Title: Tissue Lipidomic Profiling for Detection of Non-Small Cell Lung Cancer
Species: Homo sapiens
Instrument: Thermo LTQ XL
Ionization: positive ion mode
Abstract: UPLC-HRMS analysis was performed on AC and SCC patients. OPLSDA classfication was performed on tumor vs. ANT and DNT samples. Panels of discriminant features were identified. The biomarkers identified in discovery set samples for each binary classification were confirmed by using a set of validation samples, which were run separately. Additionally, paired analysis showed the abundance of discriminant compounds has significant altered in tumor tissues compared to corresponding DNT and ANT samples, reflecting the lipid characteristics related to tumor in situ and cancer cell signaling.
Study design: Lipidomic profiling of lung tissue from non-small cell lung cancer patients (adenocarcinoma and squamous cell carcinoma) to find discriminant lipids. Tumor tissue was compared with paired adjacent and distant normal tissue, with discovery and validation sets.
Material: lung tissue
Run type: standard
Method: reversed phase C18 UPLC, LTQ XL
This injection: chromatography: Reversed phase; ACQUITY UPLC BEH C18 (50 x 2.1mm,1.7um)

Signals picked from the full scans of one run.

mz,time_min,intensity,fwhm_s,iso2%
159.1114,13.96,1.6e3,29,-
402.3748,13.96,1.3e3,12,-
429.3935,14.00,4.7e3,38,-
429.4198,14.00,3.7e3,26,-
338.3324,14.00,3.3e3,45,-
273.2516,14.00,2.7e3,79,-
618.9263,14.00,2.3e3,43,-
117.1011,14.00,2.1e3,31,-
86.0589,14.00,2.0e3,17,-
336.3240,14.00,1.6e3,14,-
88.1109,14.04,1.1e4,29,-
551.4975,14.04,9.5e3,9,-
384.3337,14.04,4.8e3,65,-
187.1248,14.04,4.2e3,26,-
686.5680,14.04,3.6e3,9,-
429.8127,14.04,3.4e3,31,-
412.3747,14.04,2.5e3,38,-
241.7717,14.04,2.4e3,29,-
428.3325,14.04,2.2e3,33,-
231.1143,14.04,2.2e3,45,-
639.4717,14.04,2.0e3,12,-
457.4389,14.04,1.9e3,31,-
384.3290,14.04,1.8e3,17,-
53.5403,14.04,1.8e3,38,-
315.7816,14.04,1.8e3,21,-
186.1474,14.04,1.6e3,77,-
69.6357,14.04,1.5e3,69,-
384.3576,14.08,6.0e3,36,-
714.5990,14.08,5.9e3,12,-
384.3369,14.08,5.1e3,38,-
457.4314,14.08,4.5e3,38,-
274.2755,14.08,3.6e3,118,-
967.0696,14.08,3.3e3,43,-
432.2394,14.08,2.6e3,57,-
96.0796,14.08,2.4e3,82,-
385.3411,14.08,2.3e3,17,-
653.4636,14.08,2.1e3,21,-
339.3324,14.08,1.8e3,26,-
191.0294,14.08,1.4e3,17,-
199.2923,14.08,1.2e3,17,-
